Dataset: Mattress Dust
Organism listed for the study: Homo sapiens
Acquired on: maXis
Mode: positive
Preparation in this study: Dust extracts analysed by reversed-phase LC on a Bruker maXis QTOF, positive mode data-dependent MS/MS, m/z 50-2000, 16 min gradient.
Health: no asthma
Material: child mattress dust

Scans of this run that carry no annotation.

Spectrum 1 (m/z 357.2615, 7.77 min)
strong (>30%): 357.2614
medium (5-30%): 282.2783
weak (<5%): 296.2954 283.2787

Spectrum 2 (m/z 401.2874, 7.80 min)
strong (>30%): 401.2865 296.2935
medium (5-30%): 297.2960 151.0965
weak (<5%): 298.2980 97.1040 133.0838

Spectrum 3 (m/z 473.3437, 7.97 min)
strong (>30%): 473.3429
medium (5-30%): 115.9627
weak (<5%): 195.0686 155.0352 213.9267 351.1231 169.0127 155.9942

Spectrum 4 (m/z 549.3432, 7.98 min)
strong (>30%): 473.3434 549.3417
medium (5-30%): 133.0858 451.3597 547.3780 177.1120 283.1758 452.3672 257.2492 166.0916
weak (<5%): 144.0761 547.4716

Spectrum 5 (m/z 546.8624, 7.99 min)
strong (>30%): 177.1130 133.0859 451.3643 257.2424 333.1850 283.1773 421.2319 377.2113 195.1151 221.1411 169.1952 144.0772

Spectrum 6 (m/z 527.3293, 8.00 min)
strong (>30%): 527.3236
medium (5-30%): 133.0867 524.8227 524.3260 333.1776
weak (<5%): 289.1597 166.0844 525.2372

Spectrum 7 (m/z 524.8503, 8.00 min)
strong (>30%): 184.0717 133.0855 445.2829 144.0739 289.1610 333.1874 104.1061 177.1104 166.0857 124.9984

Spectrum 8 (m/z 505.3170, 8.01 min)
strong (>30%): 505.3152
medium (5-30%): 429.3152 503.3515 502.3081 502.8105 333.1834 177.1109 289.1645
weak (<5%): 502.4439 463.2403 133.0850 503.4505 287.1428

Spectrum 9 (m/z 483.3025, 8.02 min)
strong (>30%): 483.3017
medium (5-30%): 177.1116 333.1865 480.7955 289.1564 334.1911 133.0860
weak (<5%): 480.2943 227.1967 178.1116 166.0884

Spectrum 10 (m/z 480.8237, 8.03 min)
strong (>30%): 133.0850 289.1547 166.0872 144.0750 233.0692 333.1870 375.2001 188.1011

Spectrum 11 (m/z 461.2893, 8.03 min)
strong (>30%): 461.2890
medium (5-30%): 333.1871 459.3272 133.0853 458.7782 144.0748 458.2739 177.1066
weak (<5%): 458.4135 459.4254 166.0854 331.1715

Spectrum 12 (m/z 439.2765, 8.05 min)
strong (>30%): 439.2741
medium (5-30%): 436.2768 437.2328 333.1841 436.7654

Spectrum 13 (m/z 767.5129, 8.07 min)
strong (>30%): 767.5125
weak (<5%): 133.0830

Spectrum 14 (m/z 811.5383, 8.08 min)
strong (>30%): 811.5366
medium (5-30%): 809.4385

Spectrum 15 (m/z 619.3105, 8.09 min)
strong (>30%): 619.3102
medium (5-30%): 499.3569
weak (<5%): 500.3576 539.3604 617.2939

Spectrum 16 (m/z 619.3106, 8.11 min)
strong (>30%): 619.3104
medium (5-30%): 499.3609
weak (<5%): 539.3506 500.3615 133.0844 540.3585 617.3775

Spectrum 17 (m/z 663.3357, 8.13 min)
strong (>30%): 663.3355
medium (5-30%): 543.3888
weak (<5%): 133.0861 661.3994 563.4023

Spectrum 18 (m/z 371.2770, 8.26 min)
strong (>30%): 371.2765 310.3103
medium (5-30%): 311.3114 354.3349
weak (<5%): 309.2748 283.2643 355.3385 312.3137

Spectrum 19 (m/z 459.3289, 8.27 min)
strong (>30%): 459.3280
weak (<5%): 415.1825 207.0506

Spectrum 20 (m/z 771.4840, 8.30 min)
strong (>30%): 771.4848
weak (<5%): 292.2322

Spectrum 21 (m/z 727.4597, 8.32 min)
strong (>30%): 727.4604

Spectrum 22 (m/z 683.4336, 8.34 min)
strong (>30%): 683.4334
weak (<5%): 248.2151

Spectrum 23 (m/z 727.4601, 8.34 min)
strong (>30%): 727.4596
weak (<5%): 177.1111

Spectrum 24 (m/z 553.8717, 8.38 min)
strong (>30%): 551.3542 552.3593
medium (5-30%): 177.1135
weak (<5%): 133.0853 333.1911 188.1010

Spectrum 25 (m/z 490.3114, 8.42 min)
strong (>30%): 490.3104
medium (5-30%): 144.0757 487.3030 333.1880 133.0850 487.8009
weak (<5%): 177.1094 377.2157 221.1386 166.0931 419.2260 482.2626 465.2829 399.2724

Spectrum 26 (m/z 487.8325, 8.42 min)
strong (>30%): 177.1132 133.0856 333.1881 144.0767 166.0876 289.1592
medium (5-30%): 247.2070 331.1719 377.2112 375.2029 463.2589 221.1381 291.2230 121.0638 419.2268 399.2686 385.2545 485.3537

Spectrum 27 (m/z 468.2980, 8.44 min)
strong (>30%): 468.2967
medium (5-30%): 333.1853 133.0845 465.3001
weak (<5%): 177.1134 375.1961 144.0737 465.7855 289.1567 166.0860 334.1906 221.1333 385.1795 233.0710 377.2103 419.2294 466.2981

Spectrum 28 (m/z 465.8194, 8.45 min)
strong (>30%): 463.3023 464.3062
medium (5-30%): 333.1880 177.1095
weak (<5%): 377.1997 144.0763 133.0838 166.0892

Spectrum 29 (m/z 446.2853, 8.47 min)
strong (>30%): 446.2847
medium (5-30%): 443.3314 133.0859 177.1121 289.1625 375.1914

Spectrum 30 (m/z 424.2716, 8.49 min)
strong (>30%): 424.2689
medium (5-30%): 421.7559 422.2709 384.1779 309.2776 421.2505 189.0390 177.1098 333.1849 142.9362

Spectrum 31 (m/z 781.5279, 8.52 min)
strong (>30%): 781.5273

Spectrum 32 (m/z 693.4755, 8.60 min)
strong (>30%): 693.4747

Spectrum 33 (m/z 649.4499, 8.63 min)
strong (>30%): 649.4495
weak (<5%): 562.3914 261.2193

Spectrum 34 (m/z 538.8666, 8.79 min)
strong (>30%): 133.0837 177.1109 144.0760 377.2127 166.0886 536.4693 340.3214 333.1866 297.3276 188.1051 419.2245 298.3469 210.1176 296.3353 535.4700

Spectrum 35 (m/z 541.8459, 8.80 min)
strong (>30%): 541.8459
medium (5-30%): 340.3242 538.8399 178.1109 133.0866

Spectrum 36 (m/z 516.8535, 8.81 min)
strong (>30%): 133.0841 144.0749 177.1118 333.1853 289.1613 188.1037 377.2176 166.0906 221.1404 102.0642
medium (5-30%): 421.2365 419.2330 287.1438 375.2162 347.1600 375.1918 199.0946 479.2386 331.1657 233.0667 265.1678 178.1194

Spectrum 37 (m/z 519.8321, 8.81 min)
strong (>30%): 519.8332 517.3690
medium (5-30%): 359.2097 333.1842 162.9887 133.0854 144.0768 361.1932 334.1879
weak (<5%): 221.1332 166.0885 360.2097 177.1103 181.0036

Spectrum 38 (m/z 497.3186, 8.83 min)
strong (>30%): 497.3171
medium (5-30%): 333.1876 177.1094 133.0857
weak (<5%): 144.0744 494.3149 289.1609 427.2114 166.0861 419.2268 494.8091 377.2133 495.3062 221.1375 481.2629 413.2832 375.2037

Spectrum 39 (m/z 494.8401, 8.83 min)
strong (>30%): 144.0764 177.1116 133.0848 296.3292 166.0903 289.1612 221.1369 492.4529 297.3311 333.1870
medium (5-30%): 188.0992 298.3392 427.2114 377.2123 481.2590 399.2693

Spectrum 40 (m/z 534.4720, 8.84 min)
strong (>30%): 296.3297 534.4700 531.3849 532.3891
medium (5-30%): 297.3330 340.3584
weak (<5%): 497.3190

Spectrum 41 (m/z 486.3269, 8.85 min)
strong (>30%): 296.3293
medium (5-30%): 133.0848 177.1149 427.2075

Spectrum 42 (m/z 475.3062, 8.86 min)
strong (>30%): 475.3055 473.3448
medium (5-30%): 177.1118 133.0849 144.0783 333.1932 472.7944
weak (<5%): 166.0888 261.1292 472.3005 437.2382 334.1864 377.2170 399.2681 419.2197 421.2401

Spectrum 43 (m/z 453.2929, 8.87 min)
strong (>30%): 453.2925
medium (5-30%): 370.2971 450.7847 369.3005 133.0841 333.1910 450.2833 437.2277 377.2079

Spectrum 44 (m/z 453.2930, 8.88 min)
strong (>30%): 453.2927
medium (5-30%): 370.2987 371.3009 369.2972 333.1866 144.0783 177.1099 221.1392 450.2799 375.1989
weak (<5%): 377.2082 450.7819

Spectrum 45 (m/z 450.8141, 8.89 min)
strong (>30%): 369.2971
medium (5-30%): 370.2998 371.3026
weak (<5%): 133.0863 144.0781 221.1349

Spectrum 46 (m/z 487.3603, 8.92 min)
strong (>30%): 487.3598
medium (5-30%): 296.3286

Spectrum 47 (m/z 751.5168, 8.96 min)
strong (>30%): 751.5164

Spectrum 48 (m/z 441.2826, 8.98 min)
strong (>30%): 441.2815
weak (<5%): 311.1844

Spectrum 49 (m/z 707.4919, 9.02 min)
strong (>30%): 707.4903

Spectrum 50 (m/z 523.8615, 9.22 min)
strong (>30%): 133.0854 177.1104 144.0752 333.1892 166.0896 289.1611 127.1455 221.1400
medium (5-30%): 377.2156 334.1868 427.3033

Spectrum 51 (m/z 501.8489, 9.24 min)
strong (>30%): 133.0859 144.0768 333.1861 177.1101
medium (5-30%): 471.3200 377.2157 378.2162 221.1379 289.1606 421.2448 188.1008 155.0979 463.2491 265.1676 166.0866 473.3024

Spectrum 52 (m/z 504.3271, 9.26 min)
strong (>30%): 504.3278
medium (5-30%): 501.3740 502.3760 133.0867 144.0744 501.8182 333.1891
weak (<5%): 501.3265 289.1618 166.0888 375.1904 177.1113 377.2159 221.1359 481.2681 376.2020 413.2989 399.2730

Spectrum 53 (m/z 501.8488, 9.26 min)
strong (>30%): 133.0858 144.0752 177.1107 166.0907 333.1887 233.0671
medium (5-30%): 334.1895 421.2332 188.1013 375.1959 146.0924 124.0772

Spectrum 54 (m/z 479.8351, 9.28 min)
strong (>30%): 133.0841 177.1119 333.1881 377.2133 144.0777 221.1378
medium (5-30%): 443.3053 166.0882 188.0999 289.1643 421.2414 427.3036 399.2736 457.2975 375.1991 117.0903

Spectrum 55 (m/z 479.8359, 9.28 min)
strong (>30%): 133.0847 177.1124 377.2153 333.1882 144.0759 221.1359 166.0874 289.1631
medium (5-30%): 419.2236 102.0669 457.3098 188.1022 443.2998 421.2355 233.0625

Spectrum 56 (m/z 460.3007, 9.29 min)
strong (>30%): 460.3003
medium (5-30%): 458.2985 457.2909 377.2092 133.0808 333.1953
weak (<5%): 457.3419 289.1483

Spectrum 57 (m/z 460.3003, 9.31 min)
strong (>30%): 460.2990
medium (5-30%): 177.1110 457.7915 457.2924 133.0840 377.2097
weak (<5%): 144.0766 221.1355 166.0847 289.1626 333.1885 437.2396 443.3005 457.3448 458.3540

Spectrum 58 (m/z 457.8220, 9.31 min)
strong (>30%): 133.0860 177.1112 377.2126 221.1341 375.1932 144.0734
medium (5-30%): 393.2146 333.1911 217.1064 210.1139

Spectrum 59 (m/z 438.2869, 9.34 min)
strong (>30%): 438.2863
medium (5-30%): 435.2795 435.7814 133.0824 177.1072 239.1452 221.1337

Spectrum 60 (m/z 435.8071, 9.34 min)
strong (>30%): 413.2656 333.1912 133.0848 207.0500

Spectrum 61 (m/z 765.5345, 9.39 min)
strong (>30%): 765.5322

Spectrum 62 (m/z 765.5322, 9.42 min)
strong (>30%): 765.5330

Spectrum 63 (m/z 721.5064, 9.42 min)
strong (>30%): 721.5063
weak (<5%): 718.5598
